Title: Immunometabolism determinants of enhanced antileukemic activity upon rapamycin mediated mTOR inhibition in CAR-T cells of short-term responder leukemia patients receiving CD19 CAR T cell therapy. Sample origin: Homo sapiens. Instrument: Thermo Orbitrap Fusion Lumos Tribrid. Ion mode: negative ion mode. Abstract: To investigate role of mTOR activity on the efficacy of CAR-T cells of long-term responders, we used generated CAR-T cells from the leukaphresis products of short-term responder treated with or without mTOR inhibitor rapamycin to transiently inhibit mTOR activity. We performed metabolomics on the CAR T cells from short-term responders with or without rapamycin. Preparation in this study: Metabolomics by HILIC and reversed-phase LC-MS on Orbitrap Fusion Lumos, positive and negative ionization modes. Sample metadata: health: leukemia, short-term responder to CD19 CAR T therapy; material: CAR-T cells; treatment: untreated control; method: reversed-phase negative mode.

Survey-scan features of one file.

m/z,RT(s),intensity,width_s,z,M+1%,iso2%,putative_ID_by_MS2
229.009,763,8.2e5,21,-,-,-,
265.148,764,3.2e6,40,-,-,-,C12H26O4S [M-H]-
214.994,764,8.7e5,41,-,-,-,
116.929,766,5.6e6,14,-,-,-,
240.991,766,2.4e6,5,-,-,-,
291.007,766,2.1e6,54,-,-,-,
193.087,766,1.8e6,4,1,13,-,
319.002,766,1.0e6,64,-,-,-,
283.001,767,1.1e6,55,-,-,-,
243.160,768,2.3e6,5,1,14,-,C13H23O4-
116.929,768,5.4e6,2,-,-,-,
285.207,768,2.9e6,9,1,16,-,
256.985,770,3.4e6,5,1,6,32,
361.010,773,1.1e6,66,-,-,-,
253.145,773,8.8e5,4,1,17,-,
356.999,776,1.7e6,33,1,9,-,
320.998,776,1.4e6,26,-,-,-,
272.997,776,9.2e5,48,-,-,-,
333.018,776,8.1e5,75,-,-,-,
267.006,776,7.6e5,64,-,-,-,
116.929,776,6.1e6,5,-,-,-,
300.992,776,1.2e6,51,-,-,-,
311.169,776,1.1e6,71,-,-,-,C17H27O3S-
303.007,776,8.1e5,60,-,-,-,
287.012,777,9.1e5,46,-,-,-,
281.003,777,8.0e5,19,-,-,-,
337.029,777,1.1e6,50,-,-,-,
305.003,778,1.4e6,36,-,-,-,
335.014,778,8.2e5,52,-,-,-,
331.249,779,5.6e6,4,1,18,-,
323.014,779,1.8e6,59,-,-,-,
314.989,780,1.8e6,5,-,-,-,
447.134,782,1.0e6,12,1,23,-,
274.976,782,1.8e6,4,-,-,-,
116.929,783,6.3e6,6,-,-,-,
353.004,784,1.0e6,53,-,-,-,
284.997,784,9.0e5,65,-,-,-,
204.989,784,7.8e5,55,-,-,-,
379.001,785,1.1e6,56,-,-,-,
346.995,785,9.5e5,21,-,-,-,
116.929,786,6.8e6,5,-,-,-,
332.998,786,8.5e5,62,-,-,-,
336.993,786,7.7e5,112,-,-,-,
308.998,787,1.7e6,60,-,-,-,
338.988,787,8.7e5,29,-,-,-,
309.171,787,1.9e6,5,1,19,-,C17H25O5-
257.176,788,9.7e5,5,-,-,-,
293.176,788,8.8e6,4,1,18,-,C17H25O4-
236.105,788,2.8e6,4,1,14,-,
221.155,788,1.9e6,5,1,17,-,
279.160,788,1.2e6,5,1,19,-,
374.989,788,1.0e6,26,-,-,-,
361.163,788,8.0e5,5,1,25,-,
207.139,790,3.6e6,6,1,14,-,
191.108,790,2.1e6,5,1,13,-,
325.010,790,1.2e6,27,-,-,-,
365.004,791,8.0e5,59,-,-,-,
355.020,791,1.8e6,59,1,11,-,
317.004,791,8.3e5,61,-,-,-,
374.245,793,2.9e6,4,1,23,-,
420.251,793,1.2e6,5,1,25,-,
337.010,793,1.0e6,42,-,-,-,
298.994,793,9.0e5,11,-,-,-,
357.016,794,8.2e5,33,-,-,-,
309.171,795,1.6e6,5,1,19,-,
116.929,795,7.4e6,9,-,-,-,
395.244,796,1.5e6,4,1,25,-,
370.995,797,8.7e5,44,-,-,-,
341.004,798,1.8e6,101,-,-,-,
397.011,799,8.9e5,51,-,-,-,
322.994,800,1.2e6,38,-,-,-,
343.000,800,1.1e6,25,-,-,-,
385.010,800,8.6e5,63,-,-,-,
377.004,800,7.7e5,57,-,-,-,
239.129,802,2.1e6,5,1,17,-,C13H19O4-
355.000,802,1.2e6,36,-,-,-,
195.139,802,1.0e6,5,-,-,-,
443.014,802,8.3e5,62,-,-,-,
411.008,803,7.7e5,66,-,-,-,
363.007,803,8.2e5,61,-,-,-,
375.007,805,8.7e5,45,-,-,-,
395.014,806,7.5e5,64,-,-,-,
116.929,807,8.3e6,10,-,-,-,
313.239,807,1.5e6,6,1,18,-,
387.026,807,1.1e6,78,-,-,-,
431.184,807,5.3e6,4,1,22,-,
285.207,809,1.7e6,6,1,19,-,
293.176,809,3.3e6,4,1,17,-,C17H25O4-
116.929,810,8.2e6,3,-,-,-,
194.082,810,3.7e6,3,1,12,-,
417.017,811,9.6e5,52,-,-,-,
435.008,811,1.0e6,50,-,-,-,
415.002,811,9.1e5,47,-,-,-,
471.008,811,8.8e5,57,-,-,-,
447.008,813,7.7e5,58,-,-,-,
467.014,813,8.5e5,57,-,-,-,
116.929,815,8.7e6,3,-,-,-,
419.014,815,7.9e5,46,-,-,-,
372.991,818,8.4e5,31,-,-,-,
655.148,819,1.4e6,5,1,32,-,
